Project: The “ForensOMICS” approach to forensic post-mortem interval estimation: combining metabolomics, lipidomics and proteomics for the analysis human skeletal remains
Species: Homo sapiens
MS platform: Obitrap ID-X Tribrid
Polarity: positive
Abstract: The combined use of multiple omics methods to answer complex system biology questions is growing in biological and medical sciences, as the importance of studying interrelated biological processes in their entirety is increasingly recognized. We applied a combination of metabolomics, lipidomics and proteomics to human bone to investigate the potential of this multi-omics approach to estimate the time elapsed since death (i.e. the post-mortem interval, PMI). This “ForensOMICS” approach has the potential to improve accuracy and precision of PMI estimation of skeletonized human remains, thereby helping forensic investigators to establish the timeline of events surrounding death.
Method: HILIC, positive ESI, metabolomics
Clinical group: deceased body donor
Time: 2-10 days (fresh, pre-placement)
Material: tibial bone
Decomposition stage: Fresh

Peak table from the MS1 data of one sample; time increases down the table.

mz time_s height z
395.191 186 6.3e4 -
298.139 186 5.6e4 -
397.244 186 5.2e4 -
367.160 186 5.1e4 -
701.558 186 5.1e4 -
325.186 186 3.1e5 -
229.190 186 2.2e5 -
367.197 186 1.6e5 -
666.389 186 1.3e5 1
136.112 186 1.3e5 -
140.070 186 1.2e5 -
427.218 186 1.2e5 -
127.123 186 1.1e5 -
449.238 186 1.1e5 -
313.150 186 1.0e5 -
335.132 186 7.0e4 -
229.118 186 6.9e4 -
256.165 186 6.4e4 -
496.420 186 5.7e4 -
312.154 186 5.5e4 -
270.144 187 3.6e5 -
534.310 187 3.5e5 1
230.174 187 3.4e5 -
300.154 187 2.9e5 -
399.223 187 2.8e5 -
578.336 187 2.6e5 1
622.362 187 2.2e5 1
288.191 187 1.6e5 -
167.081 187 1.5e5 -
421.205 187 1.5e5 -
710.414 187 1.4e5 -
157.097 187 1.0e5 -
261.095 187 9.1e4 -
266.138 187 9.0e4 -
272.160 187 7.7e4 -
339.202 187 7.4e4 -
409.206 187 7.3e4 -
423.184 187 7.0e4 -
258.144 187 6.4e4 -
754.439 187 6.0e4 -
149.070 187 5.3e4 -
302.170 187 5.3e4 -
387.223 187 5.0e4 -
265.115 187 2.5e5 -
335.168 187 2.3e5 -
309.153 187 2.0e5 -
296.159 187 1.7e5 -
749.366 187 1.7e5 -
529.223 187 1.3e5 -
112.075 187 9.7e4 -
199.107 187 8.7e4 -
287.170 187 7.2e4 -
523.215 187 6.5e4 -
281.089 187 6.2e4 -
273.084 188 6.7e4 -
268.165 188 6.2e4 -
268.127 188 5.1e4 -
171.076 188 3.0e5 -
401.202 188 2.2e5 1
185.091 188 1.7e5 -
284.123 188 1.7e5 -
184.107 188 1.5e5 -
192.138 188 1.4e5 -
430.264 188 1.1e5 2
284.160 188 9.7e4 -
110.060 188 9.7e4 -
771.348 188 9.5e4 1
419.315 188 9.0e4 -
484.275 188 8.6e4 -
202.118 188 7.9e4 -
312.191 188 7.5e4 -
306.105 188 7.0e4 -
408.251 188 6.9e4 -
355.258 188 6.4e4 -
224.100 189 3.3e5 -
204.134 189 2.8e5 -
125.107 189 1.7e5 -
269.124 189 1.0e5 -
173.092 189 7.4e4 -
273.155 189 6.6e4 -
383.228 189 6.6e4 -
115.086 189 3.3e5 -
299.170 189 1.5e5 -
158.081 189 1.2e5 -
265.129 189 1.1e5 -
168.065 189 8.3e4 -
142.049 189 7.1e4 -
452.277 189 6.5e4 -
201.975 189 5.3e4 -
291.105 189 5.3e4 -
287.097 189 5.2e4 -
336.152 190 1.3e5 -
287.111 190 9.8e4 -
350.093 190 6.8e4 -
122.096 190 6.4e4 -
113.071 190 5.8e4 -
211.144 191 8.1e4 -
496.303 191 5.9e4 -
202.107 191 5.1e4 -
314.170 191 2.2e5 1
302.134 191 1.6e5 -
269.159 191 9.4e4 -
474.290 191 8.8e4 -
130.133 191 7.4e4 -
359.228 191 6.7e4 -
213.170 191 5.7e4 -
173.460 192 2.6e5 -
128.070 192 2.5e5 -
324.116 192 1.4e5 -
127.050 192 1.3e5 -
240.134 192 1.1e5 -
194.117 192 1.0e5 -
100.075 192 1.0e5 -
239.138 192 9.8e4 -
384.224 192 8.8e4 -
347.192 192 8.0e4 -
178.122 192 7.5e4 -
152.107 192 7.5e4 -
184.096 192 5.6e4 -
373.139 192 5.5e4 -
377.326 192 5.4e4 -
333.299 192 5.1e4 -
410.170 194 3.1e5 1
297.180 194 1.1e5 -
288.155 194 9.9e4 -
214.154 194 5.7e4 -
682.495 195 3.4e5 -
733.516 195 3.2e5 -
712.005 195 3.0e5 -
270.217 195 2.9e5 1
814.072 195 2.7e5 -
385.207 195 2.6e5 -
770.548 195 2.5e5 -
407.189 195 2.5e5 -
548.726 195 2.3e5 -
386.239 195 2.2e5 -
563.402 195 1.9e5 -
857.596 195 1.9e5 2
578.077 195 1.7e5 -
572.431 195 1.6e5 -
483.375 195 1.6e5 -
992.742 195 1.5e5 -
705.010 195 1.4e5 -
245.185 195 1.4e5 -
128.143 195 1.4e5 -
821.568 195 1.3e5 -
227.211 195 1.2e5 -
879.610 195 1.2e5 2
611.386 195 1.2e5 -
328.186 195 1.2e5 -
602.441 195 1.1e5 -
788.607 195 1.1e5 -
310.137 195 1.1e5 -
684.560 195 1.1e5 -
540.329 195 1.0e5 2
394.352 195 9.7e4 -
380.190 195 9.6e4 -
518.316 195 9.6e4 2
328.149 195 9.4e4 -
656.529 195 9.4e4 -
622.439 195 9.3e4 -
614.482 195 9.0e4 -
268.201 195 8.9e4 -
371.228 195 8.6e4 -
773.616 195 8.2e4 -
438.234 195 8.1e4 -
534.386 195 8.1e4 -
844.083 195 8.1e4 -
393.210 195 7.9e4 -
524.451 195 7.8e4 -
260.185 195 7.4e4 -
924.139 195 7.4e4 -
562.342 195 7.3e4 -
327.165 195 7.0e4 -
584.354 195 7.0e4 -
606.367 195 6.9e4 -
921.688 195 6.9e4 -
512.414 195 6.9e4 -
398.239 195 6.8e4 -
350.132 195 6.7e4 -
255.206 195 6.7e4 -
295.176 195 6.6e4 -
420.221 195 6.6e4 -
612.759 195 6.2e4 -
253.154 195 5.7e4 -
424.363 195 5.7e4 -
432.152 195 5.6e4 -
842.023 195 5.0e4 -
219.174 195 1.5e5 -
229.154 195 1.4e5 -
286.186 195 1.2e5 -
154.049 195 1.0e5 -
350.168 195 1.0e5 -
187.107 195 6.4e4 -
153.065 196 2.3e5 -
140.070 196 1.7e5 -
129.065 196 1.6e5 -
793.062 196 5.7e4 -
564.265 196 1.3e5 -
112.075 196 8.0e4 -
414.174 196 6.5e4 -
252.074 197 1.8e5 -
358.148 197 5.6e4 -
314.180 197 3.4e5 1
449.211 197 3.1e5 1
259.176 197 1.7e5 -
338.131 197 1.6e5 -
475.218 197 1.4e5 1
196.107 197 1.1e5 -
463.227 197 6.8e4 -
320.139 197 6.4e4 -
613.354 197 5.4e4 -
316.149 198 1.3e5 -
342.212 198 1.3e5 -
272.171 198 8.0e4 -
436.179 198 7.7e4 -
131.081 198 6.9e4 -
241.129 198 5.8e4 -
267.131 199 6.0e4 -
414.198 199 5.6e4 -
308.157 199 1.4e5 -
157.097 199 1.3e5 -
243.181 199 6.0e4 -
792.059 200 3.5e5 2
645.966 200 3.4e5 -
623.952 200 3.2e5 2
638.470 200 2.6e5 -
224.100 200 2.6e5 -
321.152 200 2.4e5 -
904.690 200 1.8e5 -
835.584 200 1.8e5 2
948.717 200 1.7e5 -
225.159 200 1.6e5 -
513.887 200 1.6e5 2
816.638 200 1.6e5 -
245.149 200 1.5e5 -
799.555 200 1.4e5 2
728.586 200 1.2e5 -
282.144 200 1.2e5 -
526.430 200 1.2e5 -
433.283 200 1.1e5 -
248.100 200 1.1e5 -
536.402 200 9.8e4 -
721.505 200 9.5e4 -
306.144 200 9.4e4 -
226.118 200 9.4e4 -
198.123 200 9.3e4 -
660.984 200 9.2e4 -
570.456 200 8.6e4 -
612.424 200 8.4e4 -
923.636 200 8.0e4 -
469.360 200 7.9e4 -
357.224 200 7.8e4 -
351.163 200 7.3e4 -
607.762 200 7.3e4 -
328.126 200 6.6e4 -
312.116 200 6.2e4 -
412.218 200 6.1e4 -
877.662 200 5.9e4 -
538.344 200 5.8e4 -
865.594 200 5.7e4 -
572.931 200 5.7e4 -
594.945 200 5.7e4 -
258.144 200 5.5e4 -
550.919 200 5.2e4 -
245.099 200 5.2e4 -
663.452 200 5.2e4 -
804.487 200 5.2e4 -
207.122 200 5.1e4 -
833.637 200 5.1e4 -
339.165 200 5.1e4 -
628.382 200 5.0e4 -
345.231 200 5.0e4 -
180.138 200 6.6e4 -
190.097 201 1.2e5 -
902.626 201 5.2e4 -
748.535 202 3.3e5 -
298.185 202 3.0e5 -
156.113 202 2.7e5 -
185.091 202 2.2e5 -
756.031 202 2.0e5 2
778.044 202 1.5e5 -
245.185 202 1.3e5 -
240.231 202 1.2e5 -
861.667 202 1.0e5 -
270.154 202 9.5e4 -
800.558 202 8.6e4 -
612.502 202 7.6e4 -
355.160 202 7.3e4 -
740.461 202 6.9e4 -
646.968 202 6.7e4 -
708.510 202 6.5e4 -
822.571 202 6.4e4 -
235.117 202 6.2e4 -
583.408 202 6.1e4 -
295.226 202 6.0e4 -
554.392 202 5.7e4 -
598.418 202 5.3e4 -
408.368 202 5.2e4 -
298.089 202 5.1e4 -
151.061 203 3.2e5 -
142.122 203 1.7e5 -
494.811 203 8.2e4 -
734.519 203 1.1e5 -
128.070 203 8.5e4 -
455.260 203 8.2e4 -
309.152 203 7.7e4 -
173.461 204 1.5e5 -
419.189 204 7.0e4 -
225.084 204 6.2e4 -
250.115 205 3.3e5 1
102.127 205 2.8e5 -
115.086 205 2.1e5 -
184.096 205 1.9e5 -
209.101 205 1.7e5 -
553.723 205 1.4e5 -
550.418 205 1.4e5 -
254.159 205 1.2e5 -
568.398 205 1.1e5 -
384.224 205 9.6e4 -
397.207 205 9.1e4 -
268.089 205 9.1e4 -
406.205 205 8.5e4 -
335.169 205 6.3e4 -
149.107 205 5.0e4 -
228.133 205 2.7e5 1
137.107 205 1.5e5 -
286.186 205 7.0e4 -
426.234 205 5.3e4 -
731.958 205 5.1e4 -
771.049 206 6.1e4 -
458.260 206 6.0e4 -
144.101 206 5.6e4 -
231.169 207 1.7e5 -
167.081 208 7.9e4 -
255.133 208 6.4e4 -
350.132 208 5.3e4 -
294.142 208 2.0e5 -
184.107 208 8.9e4 -
118.122 209 3.4e5 -
272.160 209 1.8e5 -
131.081 209 8.7e4 -
373.208 209 6.0e4 -
229.098 209 1.1e5 -
114.054 209 8.6e4 -
476.305 210 3.5e5 -
265.117 210 3.5e5 1
282.144 210 2.6e5 1
102.055 210 2.4e5 -
213.123 210 2.4e5 -
287.099 210 1.7e5 1
592.418 210 1.6e5 -
324.116 210 1.4e5 -
121.039 210 1.2e5 -
607.428 210 1.2e5 -
534.051 210 1.2e5 -
287.159 210 1.2e5 -
453.343 210 1.1e5 1
328.149 210 1.0e5 -
832.633 210 1.0e5 -
153.063 210 9.6e4 -
254.149 210 9.3e4 -
251.080 210 9.0e4 -
580.428 210 8.9e4 -
142.097 210 8.7e4 -
483.877 210 8.5e4 -
270.108 210 8.0e4 -
138.066 210 6.9e4 -
655.879 210 6.7e4 -
288.095 210 6.4e4 -
318.144 210 6.3e4 -
665.796 210 6.2e4 -
880.613 210 6.1e4 -
468.388 210 6.0e4 -
283.212 210 5.9e4 -
480.425 210 5.8e4 -
309.141 210 5.6e4 -
866.096 210 5.1e4 -
129.102 210 5.0e4 -
486.234 210 5.0e4 -
302.134 211 1.1e5 -
528.313 211 9.2e4 -
311.134 211 7.5e4 -
393.176 211 5.1e4 -
524.707 211 5.4e4 3
116.118 212 2.3e5 -
227.102 212 5.2e4 -
276.170 212 1.5e5 -
129.065 212 5.0e4 -
111.091 214 3.4e5 -
520.331 214 2.7e5 -
579.926 214 2.4e5 -
608.384 214 1.4e5 1
273.155 214 1.4e5 -
231.170 214 1.2e5 -
266.112 214 1.1e5 -
539.048 214 1.0e5 -
477.309 214 8.2e4 -
858.600 214 7.6e4 -
318.213 214 7.2e4 -
